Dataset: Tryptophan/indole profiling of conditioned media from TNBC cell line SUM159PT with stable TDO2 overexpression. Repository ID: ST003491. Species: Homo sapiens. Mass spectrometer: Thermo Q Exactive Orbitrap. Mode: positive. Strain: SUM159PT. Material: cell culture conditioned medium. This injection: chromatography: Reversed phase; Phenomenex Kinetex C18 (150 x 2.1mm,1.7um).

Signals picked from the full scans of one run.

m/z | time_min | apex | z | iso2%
116.966 | 0.86 | 3.8e4 | - | -
181.988 | 0.86 | 3.4e4 | - | -
183.989 | 0.86 | 3.4e4 | - | -
224.011 | 0.86 | 3.4e4 | - | -
143.070 | 0.86 | 2.6e4 | - | -
199.169 | 0.86 | 2.1e4 | - | -
79.018 | 0.87 | 5.1e5 | - | -
106.050 | 0.87 | 1.2e5 | - | -
324.059 | 0.87 | 9.7e4 | - | -
130.602 | 0.87 | 9.5e4 | - | -
128.019 | 0.87 | 8.2e4 | - | -
100.510 | 0.87 | 8.1e4 | - | -
85.065 | 0.87 | 4.5e4 | - | -
92.522 | 0.87 | 3.2e4 | - | -
255.231 | 0.87 | 3.1e4 | - | -
71.029 | 0.87 | 2.8e4 | - | -
125.096 | 0.87 | 2.4e4 | - | -
139.963 | 0.87 | 2.3e4 | - | -
116.972 | 0.87 | 2.2e4 | - | -
146.092 | 0.87 | 5.2e5 | - | -
214.014 | 0.87 | 4.1e5 | - | -
248.113 | 0.87 | 3.0e5 | - | -
140.068 | 0.87 | 1.8e5 | - | -
180.990 | 0.87 | 4.3e4 | - | -
95.085 | 0.87 | 3.9e4 | - | -
371.020 | 0.87 | 3.8e4 | - | -
267.058 | 0.88 | 3.3e5 | - | -
230.113 | 0.88 | 6.2e5 | - | -
226.118 | 0.88 | 6.1e5 | - | -
322.076 | 0.88 | 6.0e5 | - | -
286.139 | 0.88 | 5.8e5 | - | -
188.115 | 0.88 | 5.5e5 | - | -
282.119 | 0.88 | 5.4e5 | - | -
133.032 | 0.88 | 5.4e5 | - | -
203.139 | 0.88 | 5.3e5 | - | -
231.631 | 0.88 | 5.2e5 | - | -
144.605 | 0.88 | 4.7e5 | - | -
262.128 | 0.88 | 4.7e5 | - | -
86.096 | 0.88 | 4.6e5 | - | -
214.634 | 0.88 | 4.5e5 | - | -
206.048 | 0.88 | 4.3e5 | - | -
230.102 | 0.88 | 4.2e5 | - | -
250.134 | 0.88 | 4.2e5 | - | -
300.120 | 0.88 | 4.2e5 | - | -
221.059 | 0.88 | 3.9e5 | - | -
144.102 | 0.88 | 3.3e5 | - | -
233.113 | 0.88 | 3.3e5 | - | -
113.034 | 0.88 | 3.2e5 | - | -
212.004 | 0.88 | 3.1e5 | - | -
448.239 | 0.88 | 2.8e5 | - | -
208.154 | 0.88 | 2.7e5 | - | -
202.118 | 0.88 | 2.6e5 | - | -
245.149 | 0.88 | 2.5e5 | - | -
220.118 | 0.88 | 2.5e5 | - | -
172.133 | 0.88 | 2.4e5 | - | -
299.406 | 0.88 | 2.4e5 | - | -
178.086 | 0.88 | 2.3e5 | - | -
196.060 | 0.88 | 2.3e5 | - | -
128.071 | 0.88 | 2.2e5 | - | -
237.090 | 0.88 | 2.1e5 | - | -
398.538 | 0.88 | 2.1e5 | - | -
70.065 | 0.88 | 2.1e5 | - | -
334.124 | 0.88 | 2.0e5 | - | -
103.050 | 0.88 | 2.0e5 | - | -
162.112 | 0.88 | 1.8e5 | - | -
178.053 | 0.88 | 1.8e5 | - | -
195.111 | 0.88 | 1.8e5 | - | -
130.525 | 0.88 | 1.7e5 | - | -
238.129 | 0.88 | 1.6e5 | - | -
334.975 | 0.88 | 1.4e5 | - | -
160.097 | 0.88 | 1.2e5 | - | -
201.123 | 0.88 | 1.2e5 | - | -
268.103 | 0.88 | 1.2e5 | - | -
100.039 | 0.88 | 1.1e5 | - | -
159.036 | 0.88 | 1.0e5 | - | -
141.102 | 0.88 | 9.9e4 | - | -
113.021 | 0.88 | 9.0e4 | - | -
113.060 | 0.88 | 8.9e4 | - | -
127.075 | 0.88 | 8.3e4 | - | -
131.047 | 0.89 | 6.4e5 | - | -
205.028 | 0.89 | 6.0e5 | - | -
134.045 | 0.89 | 6.0e5 | - | -
288.202 | 0.89 | 5.9e5 | - | -
260.196 | 0.89 | 5.1e5 | - | -
129.018 | 0.89 | 5.0e5 | - | -
158.092 | 0.89 | 4.7e5 | - | -
281.074 | 0.89 | 4.7e5 | - | -
132.102 | 0.89 | 4.7e5 | - | -
229.974 | 0.89 | 4.2e5 | - | -
311.123 | 0.89 | 4.1e5 | - | -
375.223 | 0.89 | 4.1e5 | - | -
158.045 | 0.89 | 4.0e5 | - | -
175.024 | 0.89 | 3.7e5 | - | -
271.000 | 0.89 | 3.6e5 | - | -
299.155 | 0.89 | 3.6e5 | - | -
91.054 | 0.89 | 3.5e5 | - | -
158.154 | 0.89 | 3.3e5 | - | -
145.134 | 0.89 | 3.2e5 | - | -
95.049 | 0.89 | 3.1e5 | - | -
146.042 | 0.89 | 2.9e5 | - | -
344.133 | 0.89 | 2.7e5 | - | -
134.534 | 0.89 | 2.5e5 | - | -
88.075 | 0.89 | 2.4e5 | - | -
263.159 | 0.89 | 2.3e5 | - | -
112.050 | 0.89 | 2.2e5 | - | -
363.024 | 0.89 | 2.1e5 | - | -
354.029 | 0.89 | 2.1e5 | - | -
162.076 | 0.89 | 2.0e5 | - | -
318.998 | 0.89 | 1.9e5 | - | -
160.108 | 0.89 | 1.8e5 | - | -
290.134 | 0.89 | 1.8e5 | - | -
183.078 | 0.89 | 1.7e5 | - | -
111.531 | 0.89 | 1.7e5 | - | -
133.515 | 0.89 | 1.7e5 | - | -
142.086 | 0.89 | 1.7e5 | - | -
131.081 | 0.89 | 1.7e5 | - | -
242.997 | 0.89 | 1.6e5 | - | -
475.051 | 0.89 | 1.6e5 | - | -
114.055 | 0.89 | 1.6e5 | - | -
132.065 | 0.89 | 1.5e5 | - | -
334.071 | 0.89 | 1.5e5 | - | -
319.089 | 0.89 | 1.3e5 | - | -
156.023 | 0.89 | 1.3e5 | - | -
124.039 | 0.89 | 1.3e5 | - | -
168.102 | 0.89 | 1.3e5 | - | -
193.058 | 0.89 | 1.2e5 | - | -
106.023 | 0.89 | 1.2e5 | - | -
145.097 | 0.89 | 1.1e5 | - | -
335.977 | 0.89 | 1.1e5 | - | -
255.028 | 0.89 | 1.1e5 | - | -
99.044 | 0.89 | 1.0e5 | - | -
262.050 | 0.89 | 1.0e5 | - | -
253.079 | 0.89 | 1.0e5 | - | -
287.979 | 0.89 | 9.9e4 | - | -
159.028 | 0.89 | 8.9e4 | - | -
87.055 | 0.89 | 8.7e4 | - | -
155.081 | 0.89 | 8.6e4 | - | -
264.045 | 0.89 | 8.3e4 | - | -
144.065 | 0.89 | 8.0e4 | - | -
155.028 | 0.89 | 8.0e4 | - | -
290.044 | 0.89 | 7.6e4 | - | -
185.985 | 0.89 | 7.2e4 | - | -
233.982 | 0.90 | 5.1e5 | - | -
141.959 | 0.90 | 4.9e5 | - | -
115.028 | 0.90 | 3.0e5 | - | -
275.008 | 0.90 | 2.3e5 | - | -
103.520 | 0.90 | 1.7e5 | - | -
99.055 | 0.90 | 1.5e5 | - | -
170.976 | 0.90 | 1.2e5 | - | -
126.536 | 0.90 | 1.0e5 | - | -
120.536 | 0.90 | 9.0e4 | - | -
117.066 | 0.90 | 8.5e4 | - | -
188.023 | 0.90 | 8.0e4 | - | -
100.024 | 0.90 | 7.7e4 | - | -
73.065 | 0.90 | 6.2e4 | - | -
242.982 | 0.90 | 4.5e4 | - | -
190.071 | 0.90 | 5.1e4 | - | -
138.066 | 0.91 | 3.5e5 | - | -
174.124 | 0.91 | 2.9e5 | - | -
180.077 | 0.91 | 2.8e5 | - | -
87.044 | 0.91 | 2.6e5 | - | -
199.084 | 0.91 | 1.1e5 | - | -
186.131 | 0.91 | 7.8e4 | - | -
139.531 | 0.91 | 4.2e4 | - | -
200.040 | 0.91 | 3.5e4 | - | -
135.003 | 0.91 | 3.0e5 | - | -
202.029 | 0.91 | 1.3e5 | - | -
159.149 | 0.91 | 1.1e5 | - | -
334.160 | 0.91 | 1.1e5 | - | -
102.535 | 0.91 | 1.0e5 | - | -
230.982 | 0.91 | 9.8e4 | - | -
107.040 | 0.91 | 7.3e4 | - | -
89.071 | 0.91 | 5.3e4 | - | -
95.085 | 0.91 | 4.7e4 | - | -
183.989 | 0.91 | 4.1e4 | - | -
245.629 | 0.92 | 4.9e5 | 2 | -
205.064 | 0.92 | 2.8e5 | - | -
128.951 | 0.92 | 2.3e5 | - | -
181.053 | 0.92 | 2.3e5 | - | -
220.070 | 0.92 | 1.3e5 | - | -
366.132 | 0.92 | 1.3e5 | - | -
191.055 | 0.92 | 1.0e5 | - | -
80.948 | 0.92 | 8.2e4 | - | -
149.940 | 0.92 | 7.5e4 | - | -
128.019 | 0.92 | 6.9e4 | - | -
143.034 | 0.92 | 6.5e4 | - | -
420.208 | 0.93 | 2.5e5 | - | -
311.123 | 0.93 | 1.8e5 | - | -
158.081 | 0.93 | 1.5e5 | - | -
99.014 | 0.93 | 9.1e4 | - | -
391.164 | 0.93 | 8.7e4 | - | -
354.078 | 0.93 | 4.7e4 | - | -
120.023 | 0.93 | 3.0e5 | - | -
261.111 | 0.93 | 1.6e5 | 3 | -
129.102 | 0.93 | 1.3e5 | - | -
221.092 | 0.93 | 6.7e4 | - | -
255.108 | 0.93 | 5.6e4 | - | -
157.097 | 0.93 | 3.4e4 | - | -
164.930 | 0.93 | 2.5e4 | - | -
97.028 | 0.93 | 2.2e4 | - | -
170.092 | 0.94 | 3.2e5 | - | -
87.100 | 0.94 | 2.6e5 | - | -
69.070 | 0.94 | 7.0e4 | - | -
142.948 | 0.94 | 4.8e4 | - | -
171.062 | 0.94 | 2.4e4 | - | -
83.085 | 0.94 | 1.9e4 | - | -
174.124 | 0.95 | 2.1e5 | - | -
194.117 | 0.95 | 1.1e5 | - | -
383.695 | 0.95 | 6.2e4 | - | -
301.140 | 0.95 | 3.8e4 | - | -
176.092 | 0.95 | 3.2e4 | - | -
264.101 | 0.95 | 1.0e5 | - | -
181.009 | 0.95 | 3.6e4 | - | -
73.028 | 0.95 | 2.9e4 | - | -
204.024 | 0.95 | 2.2e4 | - | -
101.023 | 0.96 | 4.2e5 | - | -
162.998 | 0.96 | 3.1e5 | - | -
262.037 | 0.96 | 2.7e5 | 1 | -
198.007 | 0.96 | 1.5e5 | - | -
213.979 | 0.96 | 9.8e4 | - | -
332.648 | 0.96 | 7.7e4 | - | -
222.101 | 0.96 | 7.5e4 | - | -
255.006 | 0.96 | 6.8e4 | - | -
207.008 | 0.96 | 4.8e4 | - | -
284.019 | 0.96 | 4.1e4 | - | -
230.024 | 0.96 | 2.7e4 | - | -
188.997 | 0.96 | 2.5e4 | - | -
393.001 | 0.96 | 2.3e4 | - | -
104.070 | 0.97 | 2.5e5 | - | -
404.094 | 0.97 | 1.1e5 | - | -
99.013 | 0.97 | 1.0e5 | - | -
94.065 | 0.97 | 4.2e4 | - | -
170.961 | 0.97 | 2.1e4 | - | -
217.104 | 0.97 | 2.1e4 | - | -
125.107 | 0.97 | 1.8e4 | - | -
157.086 | 0.97 | 1.8e4 | - | -
261.144 | 0.97 | 3.3e5 | - | -
294.154 | 0.97 | 2.6e5 | 1 | -
276.144 | 0.97 | 1.0e5 | - | -
263.105 | 0.97 | 9.2e4 | - | -
201.087 | 0.98 | 4.2e5 | - | -
88.039 | 0.98 | 3.4e5 | - | -
368.192 | 0.98 | 2.5e5 | - | -
154.047 | 0.98 | 8.6e4 | - | -
193.605 | 0.98 | 8.1e4 | - | -
124.039 | 0.98 | 6.9e4 | - | -
130.097 | 0.98 | 6.5e4 | - | -
151.075 | 0.98 | 3.1e4 | - | -
315.079 | 0.98 | 2.8e4 | - | -
183.138 | 0.98 | 2.4e4 | - | -
82.945 | 0.98 | 2.2e4 | - | -
166.086 | 0.98 | 6.0e5 | - | -
425.211 | 0.98 | 1.9e5 | - | -
144.605 | 0.98 | 1.4e5 | - | -
183.113 | 0.98 | 1.1e5 | - | -
294.057 | 0.98 | 1.0e5 | - | -
176.116 | 0.98 | 9.9e4 | - | -
223.069 | 0.98 | 7.2e4 | - | -
343.208 | 0.98 | 6.2e4 | - | -
179.093 | 0.98 | 6.2e4 | - | -
113.107 | 0.98 | 4.8e4 | - | -
127.075 | 0.98 | 4.4e4 | - | -
151.950 | 0.98 | 3.8e4 | - | -
85.040 | 0.98 | 3.8e4 | - | -
213.185 | 0.98 | 3.6e4 | - | -
209.153 | 0.98 | 3.2e4 | - | -
215.979 | 0.98 | 3.1e4 | - | -
142.097 | 0.98 | 2.7e4 | - | -
135.080 | 0.98 | 2.5e4 | - | -
185.153 | 0.98 | 2.5e4 | - | -
181.122 | 0.98 | 2.4e4 | - | -
211.169 | 0.98 | 2.3e4 | - | -
171.138 | 0.98 | 2.2e4 | - | -
81.520 | 0.99 | 4.1e5 | - | -
89.507 | 0.99 | 3.6e5 | - | -
279.159 | 0.99 | 1.8e5 | - | -
151.061 | 0.99 | 1.4e5 | - | -
176.066 | 0.99 | 1.2e5 | - | -
210.127 | 0.99 | 1.2e5 | - | -
154.084 | 0.99 | 1.1e5 | - | -
213.983 | 0.99 | 9.1e4 | - | -
87.093 | 0.99 | 7.0e4 | - | -
92.522 | 0.99 | 6.2e4 | - | -
477.103 | 0.99 | 5.9e4 | - | -
149.953 | 0.99 | 5.6e4 | - | -
391.283 | 0.99 | 4.4e4 | - | -
189.959 | 0.99 | 3.6e4 | - | -
153.127 | 0.99 | 3.6e4 | - | -
227.200 | 0.99 | 3.4e4 | - | -
241.216 | 0.99 | 2.9e4 | - | -
199.169 | 0.99 | 2.9e4 | - | -
164.920 | 0.99 | 2.9e4 | - | -
99.080 | 0.99 | 2.9e4 | - | -
163.042 | 0.99 | 2.6e4 | - | -
138.055 | 0.99 | 2.5e4 | - | -
199.180 | 0.99 | 2.4e4 | - | -
151.112 | 0.99 | 2.4e4 | - | -
118.065 | 0.99 | 2.4e4 | - | -
269.283 | 0.99 | 2.3e4 | - | -
182.962 | 0.99 | 2.2e4 | - | -
176.037 | 0.99 | 2.2e5 | - | -
308.206 | 0.99 | 1.5e5 | - | -
140.082 | 0.99 | 1.5e5 | - | -
307.079 | 0.99 | 6.7e4 | - | -
444.208 | 0.99 | 6.3e4 | - | -
252.120 | 0.99 | 6.0e4 | - | -
139.075 | 0.99 | 5.1e4 | - | -
71.029 | 0.99 | 2.7e4 | - | -
137.096 | 0.99 | 2.7e4 | - | -
197.153 | 0.99 | 2.2e4 | - | -
112.076 | 0.99 | 2.1e4 | - | -
128.107 | 0.99 | 1.9e4 | - | -
99.014 | 1.00 | 1.4e5 | - | -
124.040 | 1.00 | 3.6e4 | - | -
168.016 | 1.00 | 2.6e4 | - | -
143.081 | 1.00 | 2.6e4 | - | -
96.961 | 1.00 | 2.5e4 | - | -
82.022 | 1.00 | 2.0e4 | - | -
116.082 | 1.00 | 1.9e4 | - | -
208.039 | 1.01 | 4.9e4 | - | -
257.113 | 1.01 | 3.3e4 | - | -
193.930 | 1.01 | 1.9e4 | - | -
259.632 | 1.01 | 6.4e5 | 2 | -
215.139 | 1.01 | 1.0e5 | - | -
262.139 | 1.01 | 5.9e4 | - | -
356.009 | 1.01 | 3.4e4 | - | -
77.043 | 1.01 | 2.8e4 | - | -
101.528 | 1.01 | 2.7e4 | - | -
171.959 | 1.01 | 2.4e4 | - | -
99.092 | 1.01 | 2.3e4 | - | -
164.930 | 1.01 | 2.2e4 | - | -
111.039 | 1.02 | 5.5e5 | - | -
244.034 | 1.02 | 3.5e5 | - | -
383.026 | 1.02 | 2.7e5 | - | -
189.123 | 1.02 | 2.4e5 | - | -
265.085 | 1.02 | 1.3e5 | - | -
229.154 | 1.02 | 1.2e5 | - | -
126.103 | 1.02 | 7.8e4 | - | -
218.982 | 1.02 | 7.2e4 | - | -
344.014 | 1.02 | 4.2e4 | - | -
91.542 | 1.02 | 2.6e4 | - | -
174.112 | 1.02 | 2.1e4 | - | -
115.095 | 1.02 | 1.9e4 | - | -
87.080 | 1.02 | 1.8e4 | - | -
119.014 | 1.03 | 1.9e4 | - | -
233.149 | 1.03 | 2.9e5 | - | -
254.160 | 1.03 | 1.0e5 | - | -
122.036 | 1.03 | 6.0e4 | - | -
193.029 | 1.03 | 2.8e4 | - | -
303.145 | 1.04 | 2.9e5 | 1 | -
279.100 | 1.04 | 2.8e5 | - | -
266.639 | 1.04 | 1.5e5 | - | -
193.131 | 1.04 | 8.9e4 | - | -
219.079 | 1.04 | 7.0e4 | - | -
302.641 | 1.04 | 5.9e4 | - | -
272.171 | 1.04 | 2.8e4 | - | -
153.041 | 1.05 | 6.9e4 | - | -
184.060 | 1.05 | 6.7e4 | - | -
112.520 | 1.05 | 1.7e4 | - | -
280.129 | 1.05 | 5.7e4 | - | -
249.053 | 1.05 | 5.4e4 | - | -
212.103 | 1.05 | 4.2e4 | - | -
244.201 | 1.06 | 3.0e5 | - | -
221.092 | 1.06 | 1.6e5 | - | -
281.165 | 1.06 | 1.6e5 | - | -
269.113 | 1.06 | 8.2e4 | - | -
203.081 | 1.06 | 8.0e4 | - | -
203.139 | 1.07 | 5.5e5 | - | -
151.096 | 1.07 | 4.6e5 | - | -
168.123 | 1.07 | 9.5e4 | - | -
156.984 | 1.07 | 2.9e4 | - | -
245.149 | 1.07 | 2.2e5 | 1 | -
375.187 | 1.07 | 1.0e5 | - | -
187.057 | 1.07 | 1.0e5 | - | -
354.078 | 1.07 | 7.6e4 | - | -
135.101 | 1.07 | 1.9e4 | - | -
103.032 | 1.07 | 1.9e4 | - | -
101.509 | 1.07 | 1.3e4 | - | -
189.123 | 1.08 | 4.4e5 | - | -
159.149 | 1.08 | 5.6e4 | - | -
217.105 | 1.08 | 3.2e4 | - | -
236.930 | 1.08 | 2.3e4 | - | -
162.058 | 1.08 | 1.9e4 | - | -
407.687 | 1.09 | 2.5e5 | 2 | -
212.074 | 1.09 | 6.4e4 | - | -
124.041 | 1.09 | 4.0e4 | - | -
232.980 | 1.09 | 3.9e4 | - | -
97.028 | 1.09 | 1.8e4 | - | -
174.957 | 1.09 | 1.3e4 | - | -
122.547 | 1.10 | 4.5e5 | - | -
298.114 | 1.10 | 1.2e5 | - | -
418.192 | 1.10 | 9.2e4 | - | -
285.082 | 1.10 | 7.3e4 | - | -
131.533 | 1.10 | 4.2e4 | - | -
116.053 | 1.10 | 3.6e4 | - | -
111.044 | 1.10 | 2.6e4 | - | -
130.533 | 1.10 | 2.3e4 | - | -
110.016 | 1.10 | 1.8e4 | - | -
128.071 | 1.10 | 1.5e5 | - | -
231.118 | 1.10 | 7.3e4 | - | -
